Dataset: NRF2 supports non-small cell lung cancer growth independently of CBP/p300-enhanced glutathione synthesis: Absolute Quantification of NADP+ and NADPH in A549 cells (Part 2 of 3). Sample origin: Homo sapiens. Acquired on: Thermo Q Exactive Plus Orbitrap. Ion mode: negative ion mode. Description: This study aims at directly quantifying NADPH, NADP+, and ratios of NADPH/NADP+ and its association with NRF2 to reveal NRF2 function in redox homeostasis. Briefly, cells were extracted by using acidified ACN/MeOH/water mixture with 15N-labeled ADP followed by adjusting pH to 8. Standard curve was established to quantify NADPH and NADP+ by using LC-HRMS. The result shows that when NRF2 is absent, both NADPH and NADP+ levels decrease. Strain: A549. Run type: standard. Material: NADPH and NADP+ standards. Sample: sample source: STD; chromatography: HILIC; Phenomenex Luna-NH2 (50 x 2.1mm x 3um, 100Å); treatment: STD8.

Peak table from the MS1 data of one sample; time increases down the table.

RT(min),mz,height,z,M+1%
1.18,210.978,3.2e4,-,-
1.18,135.021,3.0e4,-,-
1.18,537.344,2.9e4,-,-
1.18,105.961,2.6e4,-,-
1.19,202.980,9.2e4,-,-
1.19,202.978,9.0e4,-,-
1.19,126.997,5.7e4,-,-
1.19,154.941,5.0e4,-,-
1.19,126.998,4.6e4,-,-
1.19,191.035,3.5e4,-,-
1.19,347.964,2.8e4,-,-
1.19,172.082,5.3e5,-,-
1.19,76.970,2.6e5,-,-
1.19,150.003,4.0e4,-,-
1.19,155.049,3.2e4,-,-
1.20,137.967,6.8e4,-,-
1.20,188.011,4.1e4,-,-
1.20,301.238,3.0e4,-,-
1.20,202.974,3.1e4,-,-
1.21,636.965,3.9e4,-,-
1.21,150.003,3.5e4,-,-
1.21,169.978,1.7e5,-,-
1.21,96.960,8.3e4,-,-
1.21,161.046,2.6e4,-,-
1.22,135.971,1.3e6,-,-
1.22,172.072,5.8e4,-,-
1.22,127.006,3.7e4,-,-
1.22,228.964,2.8e4,-,-
1.23,60.017,5.6e5,-,-
1.23,488.990,3.5e4,-,-
1.23,478.975,4.3e4,-,-
1.23,161.981,4.2e4,-,-
1.23,329.270,3.0e4,-,-
1.23,436.964,2.9e4,-,-
1.23,100.946,2.7e4,-,-
1.24,554.962,5.5e4,-,-
1.24,156.051,5.3e4,-,-
1.24,472.958,5.9e4,-,-
1.24,248.997,5.6e4,-,-
1.24,413.003,4.1e4,-,-
1.24,272.089,3.4e4,-,-
1.25,94.981,5.7e5,-,-
1.25,181.992,6.0e4,-,-
1.25,314.969,6.3e4,-,-
1.25,406.986,6.2e4,-,-
1.25,331.000,5.6e4,-,-
1.25,188.981,5.5e4,-,-
1.25,156.064,5.1e4,-,-
1.25,60.993,3.9e4,-,-
1.25,214.145,3.2e4,-,-
1.25,127.007,3.1e4,-,-
1.26,148.008,7.3e5,-,-
1.26,76.970,2.2e5,-,-
1.26,326.188,4.2e4,-,-
1.26,150.003,3.3e4,-,-
1.26,116.929,3.9e5,-,-
1.26,83.025,3.2e5,-,-
1.26,240.945,4.4e4,-,-
1.27,287.152,8.3e4,-,-
1.28,392.971,4.0e4,-,-
1.28,200.110,3.3e4,-,-
1.28,474.974,2.6e4,-,-
1.28,155.947,6.5e5,-,-
1.28,248.962,2.9e4,-,-
1.28,149.061,2.8e4,-,-
1.29,513.308,3.1e4,-,-
1.29,396.972,7.6e4,-,-
1.29,425.103,3.7e4,-,-
1.29,234.982,3.7e4,-,-
1.29,354.961,3.4e4,-,-
1.29,344.979,2.7e4,-,-
1.29,113.025,2.6e4,-,-
1.29,422.949,2.6e4,-,-
1.30,152.978,9.6e4,-,-
1.30,471.297,3.2e4,-,-
1.31,98.949,6.4e4,-,-
1.31,154.954,3.9e4,-,-
1.31,207.030,3.6e4,-,-
1.31,114.990,3.2e4,-,-
1.31,214.146,2.9e4,-,-
1.31,61.990,5.7e4,-,-
1.31,172.062,3.2e4,-,-
1.31,248.984,3.1e4,-,-
1.31,229.051,2.9e4,-,-
1.31,198.955,2.7e4,-,-
1.32,218.963,8.8e5,-,-
1.32,155.049,2.6e4,-,-
1.32,616.932,2.6e4,-,-
1.33,257.962,4.0e4,-,-
1.33,172.950,3.0e4,-,-
1.33,174.950,2.6e4,-,-
1.33,175.959,1.4e5,-,-
1.33,155.962,1.1e5,-,-
1.33,158.979,1.1e5,-,-
1.33,434.981,1.0e5,-,-
1.33,382.956,5.2e4,-,-
1.33,516.984,5.0e4,-,-
1.33,525.308,4.1e4,-,-
1.33,539.323,4.0e4,-,-
1.33,622.949,3.7e4,-,-
1.33,240.982,3.0e4,-,-
1.33,468.957,3.0e4,-,-
1.34,155.947,6.3e5,-,-
1.34,420.966,7.2e4,-,-
1.34,172.103,6.9e4,-,-
1.34,464.959,3.9e4,-,-
1.34,176.952,3.8e4,-,-
1.34,248.987,3.4e4,-,-
1.34,257.070,2.8e5,-,-
1.34,242.944,2.0e5,-,-
1.34,232.966,6.1e4,-,-
1.34,188.980,5.7e4,-,-
1.34,180.973,5.6e4,-,-
1.34,176.960,5.5e4,-,-
1.34,540.946,5.3e4,-,-
1.34,316.984,4.3e4,-,-
1.34,526.930,3.9e4,-,-
1.34,498.316,3.5e4,-,-
1.34,444.927,3.4e4,-,-
1.35,172.082,4.5e5,-,-
1.35,318.930,1.2e5,-,-
1.35,178.949,9.1e4,-,-
1.35,84.991,7.4e4,-,-
1.35,262.976,6.5e4,-,-
1.35,278.930,5.9e4,-,-
1.35,458.943,5.6e4,-,-
1.35,128.981,4.5e4,-,-
1.35,300.953,3.9e4,-,-
1.35,502.969,3.8e4,-,-
1.35,483.297,3.8e4,-,-
1.35,138.020,3.0e4,-,-
1.35,454.270,3.0e4,-,-
1.35,546.962,2.9e4,-,-
1.35,248.963,2.8e4,-,-
1.35,406.950,2.7e4,-,-
1.35,146.962,3.4e5,-,-
1.35,172.994,2.6e5,-,-
1.35,188.963,6.4e4,-,-
1.35,324.947,5.9e4,-,-
1.35,200.953,4.9e4,-,-
1.35,248.960,4.0e4,-,-
1.35,334.066,3.8e4,-,-
1.35,400.933,2.8e4,-,-
1.35,196.962,2.6e4,-,-
1.36,190.976,1.2e5,-,-
1.36,220.960,6.3e4,-,-
1.36,401.049,3.4e4,-,-
1.36,332.059,3.7e4,-,-
1.37,173.995,3.6e4,-,-
1.38,190.968,7.1e4,-,-
1.38,172.111,4.9e4,-,-
1.38,172.066,4.8e4,-,-
1.38,126.997,4.3e4,-,-
1.39,333.062,7.4e5,-,-
1.39,155.947,6.5e5,-,-
1.39,256.959,6.4e5,-,-
1.39,192.965,2.2e5,-,-
1.39,219.963,9.6e4,-,-
1.39,199.007,4.2e4,-,-
1.39,509.313,4.0e4,-,-
1.39,172.107,3.6e4,-,-
1.39,398.987,2.8e4,-,-
1.40,60.017,7.0e5,-,-
1.40,135.030,4.7e4,-,-
1.40,496.952,3.0e4,-,-
1.40,172.114,2.7e4,-,-
1.40,202.977,6.2e4,-,-
1.40,151.041,2.8e4,-,-
1.41,332.946,2.8e5,-,-
1.41,338.962,1.3e5,-,-
1.41,118.967,1.2e5,-,-
1.41,271.978,7.4e4,-,-
1.41,414.949,5.4e4,-,-
1.41,185.972,3.2e4,-,-
1.41,254.997,3.1e4,-,-
1.41,155.947,6.0e5,-,-
1.41,346.961,3.6e5,1,8
1.41,68.996,1.7e5,-,-
1.41,208.065,5.6e4,-,-
1.41,105.020,4.8e4,-,-
1.41,358.995,3.4e4,-,-
1.41,164.970,2.8e4,-,-
1.42,160.977,9.2e5,-,-
1.42,149.046,2.8e4,-,-
1.42,270.975,9.3e5,-,-
1.42,94.981,6.9e5,-,-
1.42,194.989,2.0e5,-,-
1.42,204.991,1.9e5,-,-
1.42,126.997,7.7e4,-,-
1.42,222.976,3.0e4,-,-
1.43,352.978,1.8e5,1,10
1.43,202.978,1.1e5,-,-
1.43,276.992,7.6e4,-,-
1.43,200.129,3.2e4,-,-
1.43,216.987,2.8e4,-,-
1.43,274.968,2.6e4,-,-
1.44,166.994,2.0e5,-,-
1.44,66.011,2.5e4,-,-
1.44,142.021,9.3e5,-,-
1.44,203.991,9.1e5,-,-
1.44,155.002,1.3e5,-,-
1.45,206.980,3.8e5,1,6
1.45,428.964,1.1e5,-,-
1.45,216.987,7.4e4,-,-
1.45,205.983,3.0e4,-,-
1.45,88.041,2.6e4,-,-
1.45,504.951,2.6e4,-,-
1.45,73.030,3.1e5,-,-
1.45,76.970,2.8e5,-,-
1.45,480.286,3.7e4,-,-
1.46,105.046,1.6e5,-,-
1.46,298.156,2.7e4,-,-
1.46,176.929,5.1e4,-,-
1.46,288.984,4.5e4,-,-
1.46,415.065,3.3e4,-,-
1.46,251.980,2.7e4,-,-
1.47,209.005,5.6e5,1,9
1.47,142.975,7.9e4,-,-
1.47,188.011,6.1e4,-,-
1.47,137.036,5.7e4,-,-
1.47,165.056,3.4e4,-,-
1.47,171.139,2.6e4,-,-
1.47,284.268,1.9e5,-,-
1.47,291.008,1.4e5,-,-
1.47,136.975,6.6e4,-,-
1.48,73.030,3.6e5,1,6
1.48,373.011,4.2e4,-,-
1.48,200.129,4.0e4,-,-
1.48,210.977,3.7e4,-,-
1.48,160.008,3.5e4,-,-
1.48,239.060,3.2e4,-,-
1.48,99.007,2.7e5,-,-
1.48,250.145,4.8e4,-,-
1.48,143.072,3.2e4,-,-
1.48,592.971,2.8e4,-,-
1.48,118.030,2.6e4,-,-
1.49,283.264,9.5e5,-,-
1.49,366.994,3.5e5,1,12
1.49,141.011,2.8e5,-,-
1.49,141.009,9.7e4,-,-
1.49,60.020,5.1e4,-,-
1.49,172.067,5.0e4,-,-
1.49,125.043,3.6e4,-,-
1.49,286.974,3.3e4,-,-
1.49,221.046,3.3e4,-,-
1.49,450.980,2.8e4,-,-
1.49,155.947,7.0e5,-,-
1.49,76.970,2.8e5,-,-
1.49,448.997,1.8e5,-,-
1.49,195.051,1.3e5,-,-
1.49,531.000,8.7e4,-,-
1.49,126.997,8.0e4,-,-
1.49,165.041,7.1e4,-,-
1.49,172.105,7.1e4,-,-
1.49,141.026,5.2e4,-,-
1.49,116.973,4.7e4,-,-
1.49,186.113,4.0e4,-,-
1.49,510.967,4.0e4,-,-
1.49,286.995,3.3e4,-,-
1.49,143.024,3.1e4,-,-
1.49,131.072,3.1e4,-,-
1.49,109.041,2.8e4,-,-
1.50,241.217,3.2e4,-,-
1.50,613.003,3.2e4,-,-
1.50,150.004,2.6e4,-,-
1.51,112.986,9.2e5,-,-
1.51,60.020,4.9e4,-,-
1.51,236.105,4.2e4,-,-
1.51,102.056,3.7e4,-,-
1.51,256.236,1.5e5,-,-
1.51,281.249,7.5e4,-,-
1.51,101.061,2.8e4,-,-
1.51,368.977,2.8e4,-,-
1.52,141.008,6.4e4,-,-
1.52,171.139,3.6e4,-,-
1.52,137.025,3.0e4,-,-
1.52,75.009,2.8e4,-,-
1.52,96.976,1.3e5,-,-
1.52,149.061,3.0e4,-,-
1.52,78.966,2.9e4,-,-
1.53,141.012,3.4e5,-,-
1.53,94.981,8.9e5,-,-
1.53,172.081,3.9e5,-,-
1.53,172.081,3.8e5,-,-
1.53,154.942,5.7e4,-,-
1.53,217.995,3.5e4,-,-
1.53,269.248,3.3e4,-,-
1.53,285.271,3.0e4,-,-
1.53,62.986,2.9e4,-,-
1.53,300.965,2.8e4,-,-
1.53,157.994,2.6e4,-,-
1.54,155.947,6.9e5,-,-
1.54,141.012,3.1e5,-,-
1.54,202.978,1.0e5,-,-
1.54,199.171,9.4e4,-,-
1.54,127.007,4.3e4,-,-
1.54,242.176,3.3e4,-,-
1.54,164.036,2.7e4,-,-
1.54,80.965,7.6e4,-,-
1.54,223.029,3.9e4,-,-
1.54,66.012,3.8e4,-,-
1.55,150.003,4.9e4,-,-
1.55,209.934,4.2e4,-,-
1.55,159.066,2.8e4,-,-
1.55,255.233,8.7e5,-,-
1.55,133.992,4.9e4,-,-
1.55,215.994,2.5e4,-,-
1.56,252.151,2.7e4,-,-
1.56,132.982,1.1e6,-,-
1.56,155.947,7.3e5,-,-
1.56,76.970,3.1e5,-,-
1.56,157.054,7.2e4,-,-
1.56,606.987,5.6e4,-,-
1.56,482.973,5.4e4,-,-
1.56,123.057,4.1e4,-,-
1.56,193.014,4.0e4,-,-
1.56,193.035,3.9e4,-,-
1.56,213.150,3.6e4,-,-
1.56,443.983,3.5e4,-,-
1.56,188.952,2.7e4,-,-
1.56,194.082,2.5e4,-,-
1.57,227.201,8.1e4,-,-
1.57,400.969,4.2e4,-,-
1.57,229.050,4.1e4,-,-
1.57,261.186,3.1e4,-,-
1.57,608.934,2.7e4,-,-
1.57,254.091,2.6e4,-,-
1.57,216.981,7.8e4,-,-
1.57,217.035,3.4e4,-,-
1.58,187.018,2.7e4,-,-
1.58,237.092,2.6e4,-,-
1.59,427.018,4.8e4,-,-
1.59,122.023,4.2e4,-,-
1.59,450.001,2.6e4,-,-
1.60,404.970,5.3e4,-,-
1.60,578.991,4.1e4,-,-
1.60,368.977,3.5e4,-,-
1.60,450.981,3.1e4,-,-
1.60,546.019,2.8e4,-,-
1.60,216.974,4.4e4,-,-
1.60,87.045,3.2e4,-,-
1.60,333.985,2.9e4,-,-
1.60,622.005,2.8e4,-,-
1.61,141.983,9.5e4,-,-
1.61,318.966,5.1e4,-,-
1.61,174.985,4.8e4,-,-
1.61,290.971,3.6e4,-,-
1.61,234.983,2.9e4,-,-
1.61,246.981,1.5e5,-,-
1.61,154.942,5.4e4,-,-
1.61,204.971,5.1e4,-,-
1.61,460.988,2.8e4,-,-
1.61,248.960,2.6e4,-,-
1.61,488.990,2.6e4,-,-
1.62,183.993,8.7e5,-,-
1.62,181.010,7.7e5,-,-
1.62,150.983,7.3e4,-,-
1.62,168.016,7.2e4,-,-
1.62,503.005,6.1e4,-,-
1.62,603.961,3.5e4,-,-
1.62,276.931,3.4e4,-,-
1.62,577.948,2.7e4,-,-
1.62,99.007,5.0e5,-,-
1.63,198.954,4.1e4,-,-
1.63,156.051,3.5e4,-,-
1.63,257.925,2.6e4,-,-
1.63,76.970,2.9e5,-,-
1.63,196.904,2.9e4,-,-
1.64,94.981,8.2e5,-,-
1.64,338.999,1.4e5,-,-
1.64,421.002,1.2e5,-,-
1.64,265.996,8.4e4,-,-
1.64,410.988,6.9e4,-,-
1.64,184.996,5.1e4,-,-
1.64,286.974,3.9e4,-,-
1.64,273.883,3.2e4,-,-
1.64,322.967,2.8e4,-,-
1.64,256.996,2.3e5,-,-
1.64,154.942,5.3e4,-,-
1.64,396.983,2.8e4,-,-
1.65,155.002,1.6e5,-,-
1.65,328.985,9.9e4,-,-
1.65,61.021,8.3e4,-,-
1.65,217.029,3.0e4,-,-
1.65,108.007,2.6e4,-,-
1.66,630.948,4.5e4,-,-
1.66,66.011,2.9e4,-,-
1.66,562.960,6.9e4,-,-
1.66,345.016,6.7e4,-,-
1.66,726.966,4.7e4,-,-
1.66,627.019,4.2e4,-,-
1.66,513.308,3.5e4,-,-
1.66,216.968,3.3e4,-,-
1.66,636.965,3.0e4,-,-
1.66,662.907,3.0e4,-,-
1.67,182.013,3.8e4,-,-
1.67,219.175,3.7e4,-,-
1.67,242.980,5.3e4,-,-
1.67,492.991,3.4e4,-,-
1.67,60.993,3.2e4,-,-
